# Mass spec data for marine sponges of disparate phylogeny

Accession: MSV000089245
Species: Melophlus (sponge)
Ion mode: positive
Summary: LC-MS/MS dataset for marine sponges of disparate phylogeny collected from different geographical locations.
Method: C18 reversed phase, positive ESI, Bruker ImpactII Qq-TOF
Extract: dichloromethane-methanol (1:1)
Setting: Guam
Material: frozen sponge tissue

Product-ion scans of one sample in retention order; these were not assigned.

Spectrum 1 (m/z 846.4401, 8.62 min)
strong (>30%): 119.085 415.211 432.238 135.080
medium (5-30%): 437.194 416.215 281.138 433.241 120.088 438.197 147.064 129.054
weak (<5%): 136.084 417.218 282.142 434.246

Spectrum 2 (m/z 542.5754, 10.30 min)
strong (>30%): 479.349 480.353 539.371
medium (5-30%): 540.374 481.356 251.847
weak (<5%): 249.850 204.075 215.092 253.846 233.103

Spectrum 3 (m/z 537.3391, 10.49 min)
strong (>30%): 479.349 537.340
medium (5-30%): 480.352
weak (<5%): 421.346

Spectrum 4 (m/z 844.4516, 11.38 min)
strong (>30%): 723.408 205.070 724.411 844.453
medium (5-30%): 421.346 187.060 127.038 725.415 439.355 409.134 247.080 783.429 97.028
weak (<5%): 109.028

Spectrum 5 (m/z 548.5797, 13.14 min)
strong (>30%): 533.279
medium (5-30%): 251.848 534.284 249.849 253.846 204.076 215.092 104.106 221.103 245.116

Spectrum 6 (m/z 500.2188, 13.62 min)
strong (>30%): 118.086
medium (5-30%): 498.223 500.219
weak (<5%): 480.212 482.208 466.196 468.195 119.089

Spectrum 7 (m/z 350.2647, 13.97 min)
strong (>30%): 350.263 313.273 239.237
medium (5-30%): 314.276 95.086 131.001 154.050 331.284

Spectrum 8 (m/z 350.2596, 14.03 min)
strong (>30%): 350.260 313.273 239.237
medium (5-30%): 331.284 314.278 95.086 240.240

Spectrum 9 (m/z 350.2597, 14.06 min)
strong (>30%): 313.273 350.261 239.236
medium (5-30%): 331.284 95.086 314.277 154.050

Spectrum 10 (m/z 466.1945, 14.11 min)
strong (>30%): 104.071
medium (5-30%): 466.194 105.071
weak (<5%): 93.070 119.085 91.054 199.148 131.085 117.069 129.069 157.101

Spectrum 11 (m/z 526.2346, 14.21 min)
strong (>30%): 118.086
medium (5-30%): 526.235 524.237 119.088
weak (<5%): 506.226 492.211 508.224 116.071 91.054 494.210 105.069 131.085 93.070

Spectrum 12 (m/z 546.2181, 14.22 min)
strong (>30%): 546.220
medium (5-30%): 466.293 467.298
weak (<5%): 150.053

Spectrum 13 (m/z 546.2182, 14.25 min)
strong (>30%): 546.218
medium (5-30%): 466.293 467.296
weak (<5%): 150.052

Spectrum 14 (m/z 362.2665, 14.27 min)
strong (>30%): 362.266

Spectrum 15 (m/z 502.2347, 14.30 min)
strong (>30%): 118.086
medium (5-30%): 502.235 500.237 119.089 482.226 484.225
weak (<5%): 468.210 470.211 136.052 116.070

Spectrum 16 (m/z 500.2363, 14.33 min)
strong (>30%): 118.086
medium (5-30%): 500.235 482.225 484.223 468.209
weak (<5%): 119.088 470.208 116.070

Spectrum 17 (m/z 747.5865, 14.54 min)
strong (>30%): 420.308 184.073
medium (5-30%): 421.312 408.309 350.267
weak (<5%): 422.317 204.087 185.077 86.096

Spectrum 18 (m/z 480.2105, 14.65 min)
strong (>30%): 118.086
medium (5-30%): 480.210 154.049 119.088 128.070
weak (<5%): 91.054 145.100 105.070 93.070 187.148 117.069 199.148 172.060 79.054 131.085 338.210 129.070

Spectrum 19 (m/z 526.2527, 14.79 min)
strong (>30%): 118.086
medium (5-30%): 526.252 119.088 508.240
weak (<5%): 510.241 494.227 496.225 104.070 116.071

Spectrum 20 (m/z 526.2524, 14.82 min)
strong (>30%): 118.086
medium (5-30%): 526.253 119.088 508.242 510.242
weak (<5%): 496.226 116.070 494.226 104.070

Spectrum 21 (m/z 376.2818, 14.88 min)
strong (>30%): 376.282

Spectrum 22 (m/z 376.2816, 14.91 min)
strong (>30%): 376.282

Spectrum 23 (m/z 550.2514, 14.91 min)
strong (>30%): 118.086
medium (5-30%): 550.252 119.087
weak (<5%): 518.228 520.223 177.088 548.234 116.070 534.239

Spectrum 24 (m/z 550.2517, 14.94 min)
strong (>30%): 118.086
medium (5-30%): 550.252 119.088 534.240
weak (<5%): 520.224

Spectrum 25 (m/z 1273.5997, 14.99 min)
strong (>30%): 637.305 638.308
medium (5-30%): 581.242 1273.603 639.307
weak (<5%): 582.246 640.287

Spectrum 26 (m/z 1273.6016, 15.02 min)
strong (>30%): 637.305 581.243 638.309
medium (5-30%): 582.247 1273.603 639.308
weak (<5%): 640.286

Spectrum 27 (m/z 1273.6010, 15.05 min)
strong (>30%): 637.306 581.244 638.309
medium (5-30%): 582.248 639.284 1273.604
weak (<5%): 640.288 583.252

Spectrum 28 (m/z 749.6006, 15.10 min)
strong (>30%): 408.309
medium (5-30%): 409.312 184.073 364.282
weak (<5%): 410.315

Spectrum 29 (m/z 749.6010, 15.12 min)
strong (>30%): 408.308
medium (5-30%): 409.312 184.073 364.282
weak (<5%): 410.314 104.071

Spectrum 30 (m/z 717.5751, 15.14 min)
strong (>30%): 364.282 376.282
medium (5-30%): 365.286 377.285 104.071 184.073 378.296
weak (<5%): 392.316 366.290

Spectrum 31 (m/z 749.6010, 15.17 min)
strong (>30%): 408.308 184.073
medium (5-30%): 409.312 104.070 364.282 414.297 392.315
weak (<5%): 746.605 185.076 747.610 410.314 393.319 118.087

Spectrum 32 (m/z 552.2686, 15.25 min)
strong (>30%): 118.086
medium (5-30%): 552.267 119.089
weak (<5%): 536.255 520.240 534.256 522.239 116.070

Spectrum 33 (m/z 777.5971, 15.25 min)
strong (>30%): 436.303
medium (5-30%): 437.306 184.073 434.324
weak (<5%): 376.281 438.308 774.637 435.327

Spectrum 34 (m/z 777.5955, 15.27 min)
strong (>30%): 436.302
medium (5-30%): 437.306 184.073 434.324
weak (<5%): 376.281 438.307

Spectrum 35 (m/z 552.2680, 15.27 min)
strong (>30%): 118.086
medium (5-30%): 552.267
weak (<5%): 119.088 371.100 534.257 520.240 522.239 536.255 116.070 223.062

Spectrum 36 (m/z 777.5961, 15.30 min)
strong (>30%): 436.302
medium (5-30%): 437.306 184.073
weak (<5%): 434.323 438.307 376.281 774.635

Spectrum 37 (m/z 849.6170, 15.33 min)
strong (>30%): 436.302
medium (5-30%): 437.306 184.073 434.323
weak (<5%): 450.319 438.307 376.281

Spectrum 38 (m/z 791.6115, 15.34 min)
strong (>30%): 450.318 436.303 434.324
medium (5-30%): 451.322 184.073 448.303 365.266 437.306 452.297 435.327
weak (<5%): 449.306 379.282 364.281 366.269

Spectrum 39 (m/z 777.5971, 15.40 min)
strong (>30%): 436.303 434.324 184.073
medium (5-30%): 437.306 435.327 422.324 774.636
weak (<5%): 438.308 364.281 775.639 376.283 185.077 104.071

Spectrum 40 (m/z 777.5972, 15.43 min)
strong (>30%): 436.303 434.324
medium (5-30%): 437.307 184.073 435.327
weak (<5%): 376.282 438.308 422.324 774.636 364.282
